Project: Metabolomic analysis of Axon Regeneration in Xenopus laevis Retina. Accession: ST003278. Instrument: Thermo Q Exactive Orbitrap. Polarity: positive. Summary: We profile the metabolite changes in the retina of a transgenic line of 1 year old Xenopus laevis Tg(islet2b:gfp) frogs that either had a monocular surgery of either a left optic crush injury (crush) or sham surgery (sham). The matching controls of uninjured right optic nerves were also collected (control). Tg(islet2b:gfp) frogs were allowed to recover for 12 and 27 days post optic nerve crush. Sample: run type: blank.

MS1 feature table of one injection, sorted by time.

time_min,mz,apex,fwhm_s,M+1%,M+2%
5.08,354.0769,7.5e5,13,-,-
5.08,164.0067,7.1e5,15,-,-
5.08,356.0751,6.1e5,10,11,23
5.08,269.9657,3.1e5,14,-,-
5.08,186.0087,2.6e5,23,-,-
5.08,208.0867,2.4e5,31,-,-
5.08,192.0555,1.8e5,26,-,-
5.08,234.9999,1.3e5,17,-,-
5.08,249.9753,1.2e5,12,-,-
5.08,363.0426,7.2e4,9,-,-
5.08,89.0795,6.7e4,9,-,-
5.10,267.9675,4.5e5,12,-,-
5.10,144.1018,1.7e5,42,-,-
5.10,210.0849,1.1e5,14,-,-
5.10,148.9933,8.3e4,12,-,-
5.10,152.0704,7.5e4,24,-,-
5.10,268.1397,7.1e4,9,-,-
5.10,172.1330,6.8e4,8,-,-
5.10,86.0605,6.0e4,9,-,-
5.10,287.2213,5.9e4,9,-,-
5.10,156.1018,5.4e4,12,-,-
5.12,120.9822,1.7e5,45,-,-
5.12,74.1032,6.0e4,17,-,-
5.14,226.9512,7.5e5,10,-,-
5.14,216.9224,2.0e5,8,-,-
5.14,288.9215,1.4e5,12,-,-
5.14,362.9257,1.3e5,6,-,-
5.14,144.1381,7.3e4,12,-,-
5.14,296.2064,6.8e4,33,-,-
5.17,158.9639,7.4e5,29,-,-
5.17,232.1152,3.5e5,19,-,-
5.17,252.9392,2.5e5,14,-,-
5.17,266.1417,1.7e5,32,-,-
5.17,172.9796,1.2e5,34,-,-
5.17,194.0537,1.1e5,9,-,-
5.17,365.0406,1.1e5,12,-,-
5.17,180.0384,1.0e5,10,-,-
5.17,122.9803,1.0e5,14,-,-
5.17,183.9649,7.4e4,14,-,-
5.17,96.0578,7.3e4,19,-,-
5.17,91.8624,6.1e4,13,-,-
5.19,167.1106,9.1e4,12,-,-
5.23,557.1788,9.8e5,4,-,-
5.23,349.1828,9.4e5,6,-,-
5.23,155.1541,8.6e5,5,-,-
5.23,344.2274,8.3e5,6,-,-
5.23,300.2013,8.1e5,6,-,-
5.23,192.0616,7.6e5,10,-,-
5.23,495.0899,7.2e5,5,-,-
5.23,145.9790,7.2e5,50,-,-
5.23,342.1013,6.6e5,10,21,-
5.23,371.2398,6.6e5,5,-,-
5.23,511.0850,5.4e5,4,-,-
5.23,405.2085,5.3e5,5,-,-
5.23,206.0773,4.9e5,49,-,-
5.23,388.2535,3.8e5,8,-,-
5.23,551.2527,3.7e5,4,-,-
5.23,546.3994,3.3e5,4,-,-
5.23,366.2845,3.2e5,6,-,-
5.23,89.1078,3.2e5,36,-,-
5.23,634.4517,3.1e5,4,-,-
5.23,385.2918,3.0e5,6,-,-
5.23,211.0562,2.9e5,6,-,-
5.23,354.2844,2.8e5,6,-,-
5.23,101.1077,2.7e5,6,-,-
5.23,166.0516,2.6e5,6,-,-
5.23,284.2063,2.4e5,6,-,-
5.23,432.2798,2.1e5,8,-,-
5.23,369.2970,1.9e5,11,-,-
5.23,380.3365,1.9e5,6,-,-
5.23,169.0457,1.6e5,8,-,-
5.23,183.0613,1.3e5,8,-,-
5.23,111.1170,1.2e5,46,-,-
5.25,277.1137,9.8e5,4,-,-
5.25,174.1851,9.7e5,5,-,-
5.25,336.2739,9.5e5,6,-,-
5.25,350.3260,9.1e5,9,17,-
5.25,326.2532,8.7e5,15,16,36
5.25,391.1927,8.5e5,6,-,-
5.25,213.1095,6.5e5,58,-,-
5.25,187.0939,6.5e5,40,-,-
5.25,350.1663,6.1e5,5,-,-
5.25,256.1751,5.7e5,8,-,-
5.25,309.2266,5.7e5,6,-,-
5.25,315.1774,5.6e5,6,-,-
5.25,257.1356,5.6e5,45,-,-
5.25,225.0717,5.0e5,6,-,-
5.25,201.1095,5.0e5,14,-,-
5.25,393.2089,5.0e5,4,-,-
5.25,231.1200,4.9e5,6,-,-
5.25,208.9489,4.8e5,22,-,-
5.25,386.0490,4.5e5,18,-,-
5.25,289.1407,4.5e5,6,-,-
5.25,380.2132,4.5e5,6,-,-
5.25,364.3415,4.3e5,8,-,-
5.25,388.0472,4.1e5,10,-,-
5.25,271.1512,4.1e5,6,-,-
5.25,322.1350,4.1e5,8,-,-
5.25,222.9645,3.8e5,13,-,-
5.25,199.1691,3.7e5,9,-,-
5.25,227.1251,3.6e5,22,-,-
5.25,457.2765,3.5e5,5,-,-
5.25,403.0816,3.4e5,6,-,-
5.25,293.1085,3.2e5,8,-,-
5.25,254.1958,3.0e5,5,-,-
5.25,193.9735,2.9e5,31,-,-
5.25,338.1662,2.8e5,6,-,-
5.25,207.9891,2.8e5,27,-,-
5.25,134.1175,2.7e5,8,-,-
5.25,184.1443,2.5e5,6,-,-
5.25,355.1241,2.5e5,5,-,-
5.25,237.1693,2.3e5,6,-,-
5.25,317.0487,2.3e5,5,-,-
5.25,239.1485,2.3e5,6,-,-
5.25,307.0783,2.2e5,5,-,-
5.25,332.3307,2.1e5,8,-,-
5.25,129.1386,2.0e5,27,-,-
5.25,343.0452,2.0e5,8,-,-
5.25,223.1538,2.0e5,10,-,-
5.25,319.2839,2.0e5,10,-,-
5.25,368.1770,1.9e5,9,-,-
5.25,299.1825,1.9e5,5,-,-
5.25,378.3572,1.8e5,8,-,-
5.25,219.0567,1.8e5,13,-,-
5.25,282.2271,1.7e5,6,-,-
5.25,131.0638,1.7e5,8,-,-
5.25,121.9745,1.6e5,22,-,-
5.25,184.0453,1.6e5,11,-,-
5.25,171.0990,1.5e5,27,-,-
5.25,394.3522,1.5e5,6,-,-
5.25,226.1646,1.5e5,17,-,-
5.25,69.7727,1.4e5,11,-,-
5.25,77.0390,1.4e5,5,-,-
5.25,146.1538,1.4e5,47,-,-
5.25,333.2992,1.3e5,24,-,-
5.25,296.0911,1.2e5,49,-,-
5.25,425.2866,1.2e5,8,-,-
5.25,197.2092,1.2e5,13,-,-
5.25,231.0991,1.2e5,8,-,-
5.25,310.2582,1.1e5,17,-,-
5.25,157.0834,1.0e5,17,-,-
5.25,264.1366,1.0e5,24,-,-
5.25,125.9862,9.7e4,19,-,-
5.25,209.1381,9.0e4,60,-,-
5.25,278.0849,8.9e4,23,-,-
5.27,195.1225,6.7e5,118,-,-
5.27,168.1229,6.5e5,74,-,-
5.27,212.1490,6.1e5,125,-,-
5.27,126.1278,4.3e5,86,-,-
5.27,167.1541,4.1e5,10,-,-
5.27,141.1134,3.5e5,96,-,-
5.27,75.0941,2.0e5,79,-,-
5.27,103.0869,8.7e4,95,-,-
5.27,194.1749,8.5e4,31,-,-
5.27,272.9440,7.1e4,14,-,-
5.27,89.0602,5.9e4,10,-,-
5.29,151.0964,5.3e5,61,-,-
5.29,288.9216,9.1e4,17,-,-
5.29,308.2791,7.4e4,9,-,-
5.29,284.1699,6.9e4,24,-,-
5.29,202.1800,6.0e4,9,-,-
5.31,217.0507,1.1e5,17,-,-
5.31,73.0654,9.3e4,59,-,-
5.31,160.0967,8.7e4,95,-,-
5.34,94.0656,5.7e5,54,-,-
5.34,82.0423,7.5e4,22,-,-
5.34,85.0402,7.2e4,57,-,-
5.36,76.0763,6.4e4,9,-,-
5.36,154.1337,5.6e4,13,-,-
5.38,192.1228,1.9e5,45,-,-
5.38,249.9753,1.1e5,18,-,-
5.38,174.1124,7.5e4,61,-,-
5.40,358.0734,1.3e5,11,-,-
5.40,243.0663,1.1e5,11,-,-
5.40,234.9999,8.3e4,22,-,-
5.40,245.0993,8.3e4,6,-,-
5.40,316.0823,7.7e4,11,-,-
5.40,324.8452,7.0e4,8,-,-
5.44,129.0522,1.4e5,36,-,-
5.44,83.0683,9.8e4,22,-,-
5.44,122.9804,8.7e4,22,-,-
5.44,213.0180,6.8e4,13,-,-
5.44,357.0784,6.7e4,10,-,-
5.46,250.9410,2.9e5,20,-,-
5.46,269.9657,2.9e5,19,-,-
5.46,252.9392,2.6e5,23,-,-
5.46,287.0621,9.2e4,19,-,-
5.46,546.3993,6.7e4,8,-,-
5.46,140.0017,6.4e4,11,-,-
5.46,271.9639,5.8e4,8,-,-
5.48,332.2790,6.5e4,24,-,-
5.51,305.2511,1.4e5,72,-,-
5.51,216.9225,9.8e4,17,-,-
5.51,183.9650,9.7e4,22,-,-
5.51,157.0834,8.3e4,17,-,-
5.53,279.0849,2.3e5,29,-,-
5.53,179.1276,1.9e5,66,-,-
5.53,192.1381,1.5e5,79,-,-
5.53,146.1174,1.0e5,90,-,-
5.53,297.2396,9.6e4,45,-,-
5.53,194.0592,7.9e4,10,-,-
5.53,224.0180,7.8e4,15,-,-
5.55,170.1174,5.2e4,10,-,-
5.57,116.1436,4.8e5,69,-,-
5.57,107.0706,3.8e5,62,-,-
5.57,132.1019,1.9e5,76,-,-
5.57,166.0861,1.7e5,56,-,-
5.57,278.2686,1.4e5,78,-,-
5.57,142.1225,1.3e5,75,-,-
5.57,86.0969,1.2e5,70,-,-
5.57,165.1466,9.4e4,66,-,-
5.57,425.2867,7.1e4,18,-,-
5.57,145.1335,6.6e4,14,-,-
5.57,153.1313,6.4e4,17,-,-
5.57,261.2421,5.6e4,10,-,-
5.59,118.0864,7.6e5,65,-,-
5.59,165.1120,7.3e5,68,-,-
5.59,304.2478,7.2e5,75,-,-
5.59,163.1228,5.9e5,73,-,-
5.59,135.1015,5.8e5,61,-,-
5.59,156.1382,5.7e5,58,11,-
5.59,205.1433,5.2e5,79,-,-
5.59,116.1072,5.0e5,68,-,-
5.59,163.1327,4.7e5,65,-,-
5.59,140.1069,3.0e5,72,-,-
5.59,167.1541,2.6e5,5,-,-
5.59,243.1200,2.2e5,45,-,-
5.59,140.1433,2.2e5,62,-,-
5.59,194.1174,1.9e5,43,-,-
5.59,211.1731,1.8e5,59,-,-
5.59,98.0968,1.8e5,61,-,-
5.59,70.0658,1.7e5,68,-,-
5.59,144.1747,1.3e5,59,-,-
5.59,130.1226,1.2e5,75,-,-
5.59,287.2213,1.2e5,41,-,-
5.59,194.1287,1.0e5,37,-,-
5.59,90.0554,1.0e5,72,-,-
5.59,172.1330,9.2e4,66,-,-
5.59,115.0949,9.0e4,63,-,-
5.59,324.8453,8.7e4,19,-,-
5.59,205.9935,8.5e4,28,-,-
5.59,183.1419,7.6e4,52,-,-
5.59,208.0748,7.3e4,20,-,-
5.59,120.1020,6.7e4,54,-,-
5.59,86.0606,6.2e4,13,-,-
5.61,148.0755,4.1e5,56,-,-
5.61,112.1123,2.9e5,65,-,-
5.61,124.1122,2.6e5,73,-,-
5.61,128.1070,1.3e5,89,-,-
5.61,235.1537,1.2e5,70,-,-
5.61,144.1381,1.1e5,70,-,-
5.61,115.0755,7.6e4,43,-,-
5.61,134.0812,6.9e4,43,-,-
5.63,292.2841,1.7e5,86,-,-
5.63,150.0913,1.6e5,56,-,-
5.63,74.1140,1.2e5,62,-,-
5.63,154.1589,8.6e4,54,-,-
5.63,76.0763,8.2e4,45,-,-
5.63,126.0914,7.9e4,63,-,-
5.63,116.0708,7.5e4,67,-,-
5.63,166.1225,6.6e4,6,-,-
5.65,140.0017,8.5e4,53,-,-
5.65,219.0567,8.0e4,18,-,-
5.65,112.0953,7.8e4,17,-,-
5.65,216.1592,7.4e4,70,-,-
5.65,194.1386,6.8e4,48,-,-
5.65,235.1367,5.2e4,13,-,-
5.68,120.0809,9.7e4,55,-,-
5.70,262.1350,7.5e4,23,-,-
5.70,602.2364,7.3e4,17,-,-
5.70,551.2526,6.4e4,12,-,-
5.72,224.1490,2.2e5,81,-,-
5.72,199.1803,1.6e5,80,-,-
5.72,164.1069,1.5e5,55,-,-
5.72,166.0541,9.0e4,33,-,-
5.72,131.1066,6.8e4,36,-,-
5.72,156.0806,5.7e4,52,-,-
5.74,233.9145,9.6e5,26,-,-
5.74,235.9127,8.5e5,49,-,-
5.74,196.2058,7.7e5,36,13,-
5.74,336.2739,5.9e5,20,-,-
5.74,134.1368,5.2e5,24,-,-
5.74,252.2166,5.0e5,39,-,-
5.74,256.2995,4.2e5,19,-,-
5.74,350.1663,2.8e5,14,-,-
5.74,380.2132,2.1e5,19,-,-
5.74,237.9109,2.0e5,60,-,-
5.74,251.2043,1.8e5,61,-,-
5.74,186.0087,1.5e5,14,-,-
5.74,200.0243,1.3e5,27,-,-
5.74,178.1225,1.2e5,76,-,-
5.74,304.2994,1.2e5,28,-,-
5.74,158.1902,1.2e5,64,-,-
5.74,290.1664,1.2e5,32,-,-
5.74,328.2324,1.2e5,20,-,-
5.74,546.3993,1.2e5,15,-,-
5.74,298.3100,1.0e5,32,-,-
5.74,218.1078,1.0e5,23,-,-
5.74,204.1229,9.8e4,32,-,-
5.74,99.0921,9.1e4,39,-,-
5.74,678.4782,8.8e4,9,-,-
5.74,432.2798,8.5e4,9,-,-
5.74,202.0223,8.4e4,8,-,-
5.74,355.1240,8.0e4,38,-,-
5.74,408.2446,8.0e4,18,-,-
5.74,159.1490,7.9e4,27,-,-
5.74,292.2195,7.7e4,24,-,-
5.74,590.4253,7.6e4,15,-,-
5.74,326.1574,7.5e4,18,-,-
5.74,634.4515,7.1e4,10,-,-
5.74,557.1787,6.8e4,15,-,-
5.74,105.0447,6.1e4,17,-,-
5.76,278.2322,4.2e5,29,-,-
5.76,284.2063,2.2e5,24,-,-
5.76,214.0142,9.7e4,44,-,-
5.76,159.1127,7.0e4,45,-,-
5.76,211.1368,6.3e4,24,-,-
5.76,168.0160,6.0e4,12,-,-
5.78,279.0850,2.2e5,36,-,-
5.78,275.2577,9.6e4,78,-,-
5.78,117.0660,6.1e4,41,-,-
5.80,191.1276,2.9e5,75,-,-
5.80,230.1749,9.2e4,71,-,-
5.80,284.1699,4.9e4,25,-,-
5.83,207.0781,6.6e4,17,-,-
5.83,108.0685,5.1e4,16,-,-
5.85,180.1592,4.1e5,78,-,-
5.85,202.1435,9.4e4,54,-,-
5.85,152.0704,9.3e4,63,-,-
5.85,266.2323,7.4e4,50,-,-
5.85,332.2791,6.8e4,36,-,-
5.85,221.2091,6.6e4,34,-,-
5.85,79.0423,5.7e4,42,-,-
5.87,182.1386,9.3e5,76,-,-
5.87,164.1433,7.6e5,62,-,-
5.87,207.1589,7.2e5,79,10,-
5.87,152.1280,7.1e5,75,-,-
5.87,171.1490,4.9e5,58,-,-
5.87,234.1333,4.5e5,75,-,-
5.87,196.1542,3.5e5,72,-,-
5.87,130.0651,2.8e5,56,-,-
5.87,217.1069,1.7e5,48,-,-
5.87,167.1541,1.1e5,10,-,-
5.87,180.1017,1.0e5,70,-,-
5.87,202.1799,9.0e4,57,-,-
5.87,172.0966,8.4e4,46,-,-
5.87,162.1275,6.8e4,32,-,-
5.87,166.1225,6.3e4,43,-,-
5.87,101.1158,5.2e4,39,-,-
5.87,125.0710,5.0e4,35,-,-
5.89,240.1802,5.4e5,37,14,-
5.89,238.2010,3.3e5,38,-,-
5.89,146.9833,2.3e5,14,-,-
5.89,294.2271,1.9e5,80,-,-
5.89,131.1624,1.2e5,44,-,-
5.89,280.2114,1.2e5,34,-,-
5.89,212.9857,1.1e5,43,-,-
5.89,337.2772,1.1e5,28,-,-
5.89,136.0757,1.0e5,66,-,-
5.89,234.1778,1.0e5,76,-,-
5.89,256.0246,9.6e4,47,-,-
5.89,174.1487,8.3e4,53,-,-
5.89,127.0866,8.2e4,60,-,-
5.89,160.1331,7.9e4,51,-,-
5.89,124.0243,6.9e4,33,-,-
5.89,194.1749,6.5e4,27,-,-
5.89,157.1222,6.1e4,31,-,-
5.89,282.1907,6.0e4,27,-,-
5.89,228.1956,5.8e4,31,-,-
5.89,149.0821,5.3e4,41,-,-
5.89,172.1694,5.2e4,34,-,-
5.89,123.0918,5.0e4,36,-,-
5.91,354.2844,5.1e5,5,-,-
5.91,241.0492,4.9e5,48,-,-
5.91,237.0301,4.5e5,40,-,-
5.91,222.0547,4.5e5,57,-,-
5.91,157.1698,2.9e5,13,-,-
5.91,332.2119,2.7e5,5,-,-
5.91,236.1853,2.5e5,54,-,-
5.91,252.1802,2.5e5,67,-,-
5.91,128.1434,1.8e5,37,-,-
5.91,186.0087,1.4e5,8,-,-
5.91,428.2673,1.1e5,71,-,-
5.91,110.0603,9.2e4,68,-,-
5.91,182.1287,7.3e4,48,-,-
5.91,365.3449,6.8e4,17,-,-
5.91,338.2532,6.5e4,14,-,-
5.91,206.1537,5.7e4,37,-,-
5.97,296.2064,1.1e5,77,-,-
6.00,167.1541,3.3e5,5,-,-
6.00,93.1293,8.7e4,59,-,-
6.00,94.0530,5.2e4,26,-,-
6.00,139.0694,5.0e4,26,-,-
6.02,162.0912,8.8e4,49,-,-
6.02,206.1466,6.6e4,37,-,-
6.02,103.0950,5.0e4,14,-,-
6.02,125.0598,4.9e4,36,-,-
6.02,110.0548,4.8e4,10,-,-
6.02,236.1489,4.6e4,36,-,-
6.02,188.1644,4.2e4,34,-,-
